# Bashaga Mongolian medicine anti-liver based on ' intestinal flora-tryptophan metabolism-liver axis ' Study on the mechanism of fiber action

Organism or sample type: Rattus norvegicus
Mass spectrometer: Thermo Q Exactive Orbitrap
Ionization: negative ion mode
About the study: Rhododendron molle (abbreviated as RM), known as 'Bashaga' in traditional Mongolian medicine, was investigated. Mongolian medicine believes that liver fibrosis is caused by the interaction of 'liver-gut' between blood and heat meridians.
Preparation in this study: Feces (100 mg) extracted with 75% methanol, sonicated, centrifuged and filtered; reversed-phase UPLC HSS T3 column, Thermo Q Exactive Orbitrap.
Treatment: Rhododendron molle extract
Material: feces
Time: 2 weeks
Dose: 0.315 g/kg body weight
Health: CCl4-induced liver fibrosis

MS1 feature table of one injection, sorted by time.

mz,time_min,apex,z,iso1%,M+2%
159.859,2.16,6.5e4,-,-,-
180.830,2.16,5.5e4,-,-,-
153.022,2.16,4.9e4,-,-,-
280.868,2.16,3.9e4,-,-,-
250.846,2.16,3.4e4,-,-,-
224.826,2.20,6.1e5,-,-,-
210.088,2.20,1.2e5,-,-,-
273.947,2.20,6.4e4,-,-,-
362.875,2.20,5.4e4,1,28,-
290.854,2.20,3.0e4,-,-,-
103.919,2.23,2.4e5,-,-,-
209.012,2.23,2.0e5,-,-,-
324.948,2.23,1.2e5,-,-,-
262.961,2.23,6.2e4,-,-,-
316.893,2.23,4.8e4,-,-,-
201.980,2.23,4.7e4,-,-,-
327.957,2.23,4.0e4,-,-,-
401.130,2.23,3.7e4,-,-,-
245.971,2.27,4.7e5,-,-,-
270.911,2.27,2.1e5,-,-,-
297.929,2.27,1.5e5,-,-,-
228.968,2.27,1.5e5,-,-,-
272.908,2.27,1.4e5,-,-,-
290.968,2.27,1.2e5,-,-,-
116.034,2.27,1.2e5,-,-,-
288.953,2.27,1.1e5,-,-,-
173.925,2.27,9.8e4,-,-,-
307.959,2.27,8.5e4,-,-,-
244.963,2.27,8.1e4,-,-,-
217.082,2.27,8.1e4,-,-,-
231.023,2.27,5.8e4,-,-,-
264.961,2.27,5.4e4,-,-,-
299.926,2.27,4.8e4,-,-,-
276.004,2.27,4.6e4,-,-,-
346.010,2.27,4.5e4,-,-,-
235.941,2.27,4.4e4,-,-,-
280.939,2.27,4.1e4,-,-,-
257.856,2.27,3.8e4,-,-,-
264.989,2.27,3.8e4,-,-,-
261.953,2.27,3.6e4,-,-,-
234.934,2.27,3.4e4,-,-,-
246.971,2.27,3.3e4,-,-,-
247.970,2.27,3.2e4,-,-,-
322.114,2.30,7.0e4,-,-,-
187.850,2.30,5.6e4,-,-,-
275.944,2.30,4.5e4,-,-,-
378.929,2.30,3.2e4,-,-,-
549.167,2.30,3.0e4,-,-,-
262.002,2.33,2.0e5,-,-,-
178.833,2.33,1.9e5,-,-,-
226.823,2.33,1.8e5,-,-,-
203.855,2.33,9.8e4,-,-,-
278.992,2.33,8.0e4,-,-,-
104.927,2.33,7.2e4,-,-,-
237.970,2.33,6.8e4,-,-,-
260.994,2.33,6.6e4,-,-,-
297.982,2.33,5.4e4,-,-,-
247.999,2.33,5.4e4,-,-,-
207.050,2.33,4.8e4,-,-,-
215.996,2.33,4.6e4,-,-,-
213.882,2.33,4.3e4,-,-,-
315.921,2.33,4.2e4,-,-,-
218.012,2.33,3.9e4,-,-,-
106.942,2.33,3.4e4,-,-,-
176.836,2.37,2.2e5,-,-,-
355.975,2.37,8.3e4,-,-,-
253.843,2.37,8.0e4,-,-,-
217.853,2.37,7.3e4,-,-,-
177.483,2.37,6.9e4,-,-,-
129.935,2.37,5.6e4,-,-,-
201.905,2.37,2.9e4,-,-,-
335.146,2.40,7.0e4,-,-,-
200.997,2.40,5.1e4,-,-,-
145.013,2.44,5.6e5,-,-,-
243.062,2.44,5.4e5,1,9,-
236.023,2.44,4.6e5,-,-,-
331.034,2.44,4.2e5,1,10,-
204.087,2.44,3.3e5,-,-,-
202.028,2.44,2.8e5,-,-,-
499.039,2.44,2.5e5,-,-,-
187.072,2.44,1.8e5,-,-,-
227.936,2.44,1.8e5,-,-,-
245.078,2.44,1.8e5,-,-,-
462.110,2.44,1.7e5,-,-,-
233.972,2.44,1.6e5,-,-,-
187.108,2.44,1.6e5,-,-,-
184.072,2.44,1.5e5,-,-,-
198.088,2.44,1.4e5,-,-,-
208.028,2.44,1.2e5,-,-,-
188.001,2.44,1.1e5,-,-,-
321.130,2.44,1.1e5,-,-,-
140.082,2.44,1.1e5,-,-,-
101.023,2.44,1.1e5,-,-,-
218.103,2.44,1.1e5,-,-,-
225.091,2.44,1.0e5,-,-,-
163.060,2.44,9.4e4,-,-,-
306.113,2.44,9.1e4,-,-,-
369.140,2.44,8.4e4,-,-,-
266.070,2.44,8.3e4,-,-,-
542.021,2.44,8.2e4,-,-,-
153.029,2.44,7.7e4,-,-,-
243.000,2.44,7.5e4,-,-,-
473.151,2.44,7.5e4,-,-,-
312.055,2.44,7.2e4,-,-,-
244.939,2.44,7.1e4,-,-,-
150.041,2.44,6.9e4,-,-,-
221.066,2.44,6.5e4,-,-,-
217.119,2.44,6.4e4,-,-,-
250.039,2.44,6.2e4,-,-,-
304.013,2.44,6.0e4,-,-,-
277.038,2.44,5.8e4,-,-,-
231.098,2.44,5.7e4,-,-,-
200.949,2.44,5.6e4,-,-,-
163.006,2.44,5.6e4,-,-,-
283.998,2.44,5.5e4,-,-,-
351.115,2.44,5.2e4,-,-,-
519.156,2.44,5.0e4,-,-,-
339.094,2.44,5.0e4,-,-,-
165.022,2.44,4.8e4,-,-,-
178.017,2.44,4.6e4,-,-,-
318.130,2.44,4.4e4,-,-,-
498.031,2.44,4.2e4,-,-,-
341.109,2.44,4.1e4,-,-,-
319.114,2.44,4.0e4,-,-,-
267.018,2.44,3.9e4,-,-,-
294.029,2.44,3.8e4,-,-,-
467.101,2.44,3.7e4,-,-,-
218.066,2.44,3.5e4,-,-,-
195.033,2.44,3.3e4,-,-,-
263.034,2.44,3.3e4,-,-,-
261.929,2.44,3.3e4,-,-,-
291.084,2.44,3.2e4,-,-,-
228.062,2.44,3.0e4,-,-,-
309.040,2.48,1.0e5,-,-,-
305.081,2.48,9.3e4,-,-,-
262.129,2.48,8.7e4,-,-,-
305.135,2.48,8.0e4,-,-,-
351.002,2.48,8.0e4,-,-,-
171.946,2.48,5.7e4,-,-,-
681.208,2.48,5.6e4,-,-,-
172.097,2.48,5.0e4,-,-,-
261.145,2.48,4.4e4,-,-,-
220.072,2.48,4.1e4,-,-,-
698.198,2.48,4.0e4,-,-,-
246.062,2.48,3.7e4,-,-,-
313.033,2.48,3.6e4,-,-,-
223.082,2.48,3.1e4,-,-,-
635.203,2.51,1.1e5,1,26,-
205.028,2.51,8.4e4,-,-,-
163.896,2.51,7.1e4,-,-,-
191.055,2.51,4.5e4,-,-,-
275.125,2.54,1.6e5,1,11,-
280.104,2.54,1.3e5,-,-,-
293.974,2.54,8.7e4,-,-,-
281.125,2.54,3.2e4,-,-,-
176.034,2.54,3.1e4,-,-,-
174.040,2.58,5.3e5,-,-,-
122.023,2.58,4.8e5,-,-,-
221.949,2.58,2.1e5,-,-,-
273.966,2.58,1.3e5,-,-,-
148.043,2.58,1.2e5,-,-,-
143.045,2.58,1.1e5,-,-,-
240.924,2.58,5.4e4,-,-,-
292.966,2.58,4.4e4,-,-,-
247.130,2.58,4.1e4,-,-,-
205.935,2.58,3.3e4,-,-,-
161.913,2.61,3.8e5,-,-,-
137.034,2.61,3.3e5,-,-,-
251.846,2.61,2.6e5,-,-,-
175.071,2.61,2.5e5,-,-,-
276.868,2.61,2.5e5,-,-,-
272.089,2.61,1.8e5,-,-,-
132.065,2.61,1.6e5,-,-,-
216.880,2.61,1.1e5,-,-,-
145.930,2.61,9.6e4,-,-,-
284.958,2.61,7.3e4,-,-,-
217.860,2.61,5.2e4,-,-,-
200.858,2.61,5.1e4,-,-,-
274.997,2.61,4.9e4,-,-,-
312.953,2.61,4.5e4,-,-,-
162.913,2.61,4.3e4,-,-,-
116.932,2.61,4.3e4,-,-,-
553.225,2.61,3.9e4,-,-,-
236.960,2.61,3.7e4,-,-,-
160.892,2.61,3.7e4,-,-,-
274.120,2.61,3.3e4,-,-,-
511.178,2.61,3.1e4,-,-,-
207.930,2.65,5.5e5,-,-,-
261.851,2.65,2.0e5,-,-,-
252.916,2.65,1.6e5,-,-,-
352.853,2.65,1.4e5,-,-,-
309.856,2.65,7.3e4,-,-,-
262.858,2.65,7.1e4,-,-,-
199.850,2.65,6.7e4,-,-,-
162.892,2.65,5.8e4,-,-,-
163.940,2.65,4.8e4,-,-,-
225.897,2.65,4.7e4,-,-,-
259.835,2.65,4.7e4,-,-,-
173.870,2.65,4.4e4,-,-,-
233.930,2.65,4.2e4,-,-,-
156.894,2.65,3.9e4,-,-,-
378.778,2.65,3.8e4,-,-,-
159.893,2.65,3.3e4,-,-,-
246.886,2.65,3.1e4,-,-,-
144.922,2.68,2.7e5,-,-,-
116.920,2.68,1.8e5,-,-,-
797.256,2.68,1.6e5,1,40,-
843.261,2.68,9.0e4,-,-,-
113.925,2.68,7.4e4,-,-,-
723.219,2.71,2.6e5,-,-,-
171.910,2.71,2.2e5,-,-,-
288.120,2.71,2.0e5,-,-,-
735.220,2.71,1.8e5,-,-,-
413.141,2.71,7.6e4,-,-,-
133.049,2.71,5.4e4,-,-,-
117.918,2.71,5.4e4,-,-,-
350.146,2.71,4.6e4,-,-,-
198.040,2.75,5.8e5,-,-,-
216.098,2.75,4.8e5,-,-,-
164.057,2.75,4.7e5,-,-,-
326.091,2.75,4.7e5,-,-,-
257.971,2.75,3.8e5,-,-,-
307.097,2.75,3.6e5,-,-,-
296.081,2.75,3.4e5,-,-,-
232.082,2.75,3.3e5,-,-,-
320.044,2.75,3.3e5,-,-,-
245.114,2.75,3.2e5,-,-,-
236.023,2.75,3.2e5,-,-,-
320.098,2.75,3.0e5,-,-,-
179.001,2.75,2.8e5,-,-,-
268.997,2.75,2.6e5,-,-,-
147.029,2.75,2.6e5,-,-,-
259.987,2.75,2.5e5,-,-,-
277.038,2.75,2.5e5,-,-,-
683.287,2.75,2.4e5,-,-,-
253.039,2.75,2.3e5,-,-,-
154.050,2.75,2.2e5,-,-,-
202.119,2.75,2.2e5,-,-,-
303.120,2.75,2.2e5,-,-,-
359.065,2.75,2.0e5,-,-,-
173.092,2.75,1.9e5,-,-,-
217.017,2.75,1.9e5,-,-,-
260.114,2.75,1.9e5,-,-,-
294.029,2.75,1.8e5,-,-,-
301.104,2.75,1.8e5,-,-,-
167.037,2.75,1.8e5,-,-,-
289.140,2.75,1.7e5,-,-,-
198.088,2.75,1.7e5,-,-,-
361.125,2.75,1.7e5,-,-,-
237.007,2.75,1.6e5,-,-,-
227.023,2.75,1.5e5,-,-,-
270.109,2.75,1.5e5,-,-,-
313.141,2.75,1.5e5,-,-,-
335.092,2.75,1.4e5,-,-,-
152.034,2.75,1.3e5,-,-,-
129.018,2.75,1.3e5,-,-,-
207.033,2.75,1.3e5,-,-,-
266.078,2.75,1.3e5,-,-,-
108.019,2.75,1.3e5,-,-,-
152.022,2.75,1.3e5,-,-,-
225.043,2.75,1.3e5,-,-,-
347.055,2.75,1.2e5,-,-,-
132.922,2.75,1.2e5,-,-,-
390.013,2.75,1.2e5,-,-,-
216.051,2.75,1.2e5,-,-,-
258.109,2.75,1.2e5,-,-,-
260.077,2.75,1.2e5,-,-,-
337.070,2.75,1.2e5,-,-,-
234.098,2.75,1.1e5,-,-,-
284.125,2.75,1.1e5,-,-,-
333.029,2.75,1.1e5,-,-,-
271.130,2.75,1.1e5,-,-,-
228.098,2.75,1.1e5,-,-,-
807.277,2.75,1.1e5,-,-,-
201.051,2.75,1.0e5,-,-,-
557.045,2.75,1.0e5,-,-,-
473.151,2.75,1.0e5,-,-,-
369.140,2.75,1.0e5,-,-,-
300.120,2.75,1.0e5,-,-,-
302.136,2.75,9.8e4,-,-,-
358.162,2.75,9.7e4,-,-,-
261.007,2.75,9.5e4,-,-,-
189.040,2.75,9.4e4,-,-,-
316.024,2.75,9.4e4,-,-,-
239.023,2.75,8.8e4,-,-,-
333.130,2.75,8.7e4,-,-,-
211.028,2.75,8.6e4,-,-,-
259.093,2.75,7.5e4,-,-,-
309.029,2.75,7.4e4,-,-,-
289.104,2.75,7.2e4,-,-,-
130.050,2.75,7.2e4,-,-,-
314.136,2.75,7.0e4,-,-,-
215.067,2.75,6.8e4,-,-,-
338.055,2.75,6.7e4,-,-,-
242.114,2.75,6.5e4,-,-,-
312.055,2.75,6.3e4,-,-,-
206.012,2.75,6.2e4,-,-,-
201.124,2.75,6.2e4,-,-,-
164.034,2.75,6.1e4,-,-,-
331.151,2.75,5.0e4,-,-,-
246.062,2.75,4.8e4,-,-,-
281.114,2.75,4.7e4,-,-,-
495.182,2.78,4.9e5,-,-,-
180.066,2.78,4.8e5,-,-,-
291.018,2.78,4.7e5,-,-,-
227.067,2.78,4.7e5,-,-,-
274.093,2.78,4.6e5,-,-,-
204.980,2.78,3.9e5,-,-,-
279.018,2.78,3.5e5,-,-,-
144.065,2.78,3.4e5,-,-,-
307.049,2.78,3.4e5,-,-,-
248.023,2.78,3.2e5,-,-,-
281.033,2.78,3.2e5,-,-,-
321.029,2.78,3.0e5,-,-,-
223.028,2.78,2.7e5,-,-,-
235.082,2.78,2.7e5,-,-,-
170.045,2.78,2.6e5,-,-,-
230.067,2.78,2.5e5,-,-,-
543.193,2.78,2.5e5,-,-,-
251.023,2.78,2.4e5,-,-,-
601.162,2.78,2.3e5,-,-,-
224.092,2.78,2.3e5,-,-,-
234.007,2.78,2.3e5,-,-,-
677.177,2.78,2.3e5,-,-,-
839.230,2.78,2.2e5,-,-,-
272.078,2.78,2.1e5,-,-,-
209.012,2.78,2.1e5,-,-,-
307.013,2.78,1.9e5,-,-,-
340.151,2.78,1.9e5,-,-,-
194.081,2.78,1.9e5,-,-,-
204.087,2.78,1.8e5,-,-,-
195.032,2.78,1.7e5,-,-,-
238.071,2.78,1.7e5,-,-,-
267.055,2.78,1.7e5,-,-,-
203.055,2.78,1.7e5,-,-,-
235.028,2.78,1.6e5,-,-,-
355.099,2.78,1.6e5,-,-,-
265.039,2.78,1.6e5,-,-,-
276.055,2.78,1.5e5,-,-,-
215.056,2.78,1.5e5,-,-,-
781.225,2.78,1.5e5,-,-,-
275.078,2.78,1.4e5,-,-,-
290.034,2.78,1.4e5,-,-,-
218.066,2.78,1.4e5,-,-,-
308.044,2.78,1.3e5,-,-,-
319.097,2.78,1.3e5,-,-,-
305.081,2.78,1.3e5,-,-,-
120.044,2.78,1.2e5,-,-,-
262.093,2.78,1.2e5,-,-,-
254.078,2.78,1.1e5,-,-,-
846.335,2.78,1.1e5,-,-,-
240.099,2.78,1.1e5,-,-,-
321.076,2.78,1.1e5,-,-,-
209.048,2.78,1.1e5,-,-,-
267.018,2.78,1.1e5,-,-,-
233.066,2.78,1.0e5,-,-,-
531.157,2.78,9.8e4,-,-,-
365.066,2.78,9.8e4,-,-,-
529.141,2.78,9.7e4,-,-,-
287.125,2.78,9.4e4,-,-,-
280.050,2.78,8.9e4,-,-,-
266.034,2.78,8.6e4,-,-,-
263.023,2.78,8.5e4,-,-,-
177.076,2.78,8.4e4,-,-,-
186.040,2.78,8.4e4,-,-,-
210.077,2.78,8.2e4,-,-,-
278.124,2.78,8.2e4,-,-,-
317.135,2.78,8.1e4,-,-,-
276.109,2.78,7.9e4,-,-,-
336.040,2.78,7.9e4,-,-,-
316.151,2.78,7.4e4,-,-,-
191.055,2.78,7.3e4,-,-,-
269.070,2.78,7.2e4,-,-,-
302.088,2.78,6.9e4,-,-,-
315.120,2.78,6.8e4,-,-,-
341.135,2.78,6.7e4,-,-,-
322.060,2.78,6.7e4,-,-,-
347.146,2.78,6.5e4,-,-,-
227.103,2.78,6.1e4,-,-,-
325.114,2.78,6.1e4,-,-,-
290.124,2.78,5.3e4,-,-,-
234.991,2.78,5.2e4,-,-,-
345.130,2.78,5.0e4,-,-,-
312.074,2.78,4.7e4,-,-,-
267.073,2.82,5.8e5,-,-,-
142.050,2.82,5.0e5,-,-,-
277.027,2.82,3.3e5,-,-,-
259.130,2.82,3.0e5,-,-,-
250.039,2.82,2.2e5,-,-,-
180.052,2.82,2.1e5,-,-,-
188.092,2.82,2.1e5,-,-,-
374.948,2.82,2.0e5,-,-,-
210.088,2.82,1.5e5,-,-,-
275.008,2.82,1.3e5,-,-,-
285.109,2.82,1.1e5,-,-,-
237.099,2.82,9.6e4,-,-,-
205.071,2.82,9.1e4,-,-,-
336.076,2.82,5.1e4,-,-,-
226.035,2.85,5.3e5,-,-,-
379.107,2.85,5.2e5,1,16,-
